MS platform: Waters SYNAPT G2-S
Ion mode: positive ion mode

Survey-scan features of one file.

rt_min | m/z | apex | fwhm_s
1.98 | 285.8477 | 2.4e2 | 58
1.98 | 189.9261 | 2.3e2 | 21
1.98 | 227.9628 | 2.2e2 | 15
1.98 | 221.8928 | 1.4e2 | 25
2.01 | 132.9779 | 6.4e2 | 15
2.01 | 172.9549 | 3.6e2 | 45
2.01 | 256.8535 | 3.4e2 | 40
2.01 | 131.0835 | 3.2e2 | 75
2.01 | 414.2699 | 2.7e2 | 21
2.01 | 196.9312 | 2.0e2 | 23
2.01 | 304.8907 | 1.9e2 | 30
2.01 | 214.8932 | 1.5e2 | 13
2.06 | 156.9795 | 5.7e2 | 27
2.06 | 282.8830 | 4.9e2 | 92
2.06 | 257.8532 | 3.2e2 | 49
2.06 | 240.8883 | 3.1e2 | 21
2.06 | 150.0140 | 2.6e2 | 17
2.06 | 114.9562 | 2.5e2 | 24
2.06 | 249.9365 | 2.4e2 | 21
2.06 | 124.9558 | 2.3e2 | 96
2.06 | 154.9327 | 2.2e2 | 45
2.06 | 84.9376 | 2.2e2 | 60
2.06 | 150.9569 | 2.1e2 | 51
2.09 | 120.0111 | 4.0e2 | 53
2.09 | 293.8388 | 3.5e2 | 21
2.09 | 133.9278 | 3.1e2 | 17
2.09 | 293.8540 | 2.6e2 | 17
2.09 | 336.8628 | 2.2e2 | 25
2.09 | 281.8438 | 2.1e2 | 25
2.09 | 281.8979 | 1.9e2 | 17
2.09 | 338.8436 | 1.9e2 | 16
2.13 | 70.9576 | 3.7e2 | 19
2.13 | 194.9525 | 3.0e2 | 21
2.13 | 183.9321 | 2.7e2 | 24
2.13 | 213.9675 | 2.6e2 | 40
2.13 | 263.8651 | 2.0e2 | 28
2.16 | 224.9266 | 5.7e2 | 90
2.16 | 181.9273 | 3.0e2 | 14
2.16 | 414.7409 | 2.5e2 | 10
2.16 | 294.8591 | 2.4e2 | 23
2.16 | 274.8646 | 2.2e2 | 34
2.16 | 295.8884 | 2.1e2 | 21
2.16 | 236.8341 | 2.0e2 | 14
2.16 | 243.8825 | 1.8e2 | 21
2.16 | 201.8865 | 1.7e2 | 23
2.20 | 194.9401 | 4.0e2 | 32
2.20 | 244.8677 | 3.5e2 | 47
2.20 | 293.1080 | 2.7e2 | 34
2.23 | 188.9239 | 2.6e2 | 40
2.23 | 236.8778 | 2.3e2 | 19
2.23 | 223.9057 | 2.1e2 | 23
2.23 | 227.9610 | 1.9e2 | 25
2.23 | 251.9141 | 1.5e2 | 16
2.27 | 184.9688 | 7.3e2 | 156
2.27 | 284.8929 | 3.7e2 | 21
2.27 | 195.9579 | 3.4e2 | 47
2.27 | 116.9649 | 3.0e2 | 19
2.27 | 193.9074 | 2.7e2 | 43
2.27 | 201.9233 | 1.8e2 | 27
2.30 | 139.9814 | 8.2e2 | 49
2.30 | 189.9357 | 3.6e2 | 62
2.30 | 182.9135 | 2.1e2 | 19
2.30 | 185.8937 | 2.0e2 | 40
2.30 | 331.8363 | 1.9e2 | 13
2.30 | 258.1493 | 1.8e2 | 23
2.30 | 195.9355 | 1.6e2 | 24
2.30 | 298.8795 | 1.4e2 | 23
2.33 | 170.9887 | 3.1e2 | 86
2.33 | 160.9166 | 2.3e2 | 43
2.33 | 300.8696 | 1.7e2 | 21
2.37 | 193.9295 | 2.9e3 | 311
2.37 | 219.9472 | 3.6e2 | 40
2.37 | 247.8927 | 3.4e2 | 13
2.37 | 170.9743 | 2.6e2 | 43
2.37 | 199.9409 | 2.5e2 | 34
2.37 | 201.8626 | 2.4e2 | 15
2.37 | 324.8706 | 2.3e2 | 19
2.37 | 258.9015 | 2.3e2 | 17
2.37 | 159.0120 | 2.1e2 | 32
2.37 | 156.9614 | 2.0e2 | 17
2.37 | 224.1278 | 1.8e2 | 36
2.37 | 304.8950 | 1.7e2 | 15
2.41 | 264.8719 | 5.4e2 | 60
2.41 | 242.8831 | 3.0e2 | 34
2.41 | 192.9461 | 1.8e2 | 9
2.41 | 220.8704 | 1.2e2 | 19
2.45 | 313.9032 | 2.8e2 | 40
2.45 | 357.8234 | 1.7e2 | 15
2.48 | 287.8897 | 3.4e2 | 45
2.48 | 95.9731 | 3.1e2 | 56
2.48 | 174.9718 | 3.0e2 | 21
2.48 | 171.9774 | 2.6e2 | 23
2.48 | 167.9186 | 2.5e2 | 17
2.48 | 335.0893 | 2.5e2 | 43
2.48 | 284.8894 | 2.4e2 | 12
2.48 | 176.9720 | 2.4e2 | 11
2.48 | 261.1306 | 2.1e2 | 36
2.48 | 213.1626 | 1.9e2 | 21
2.48 | 89.0713 | 1.7e2 | 19
2.52 | 170.9123 | 3.3e2 | 21
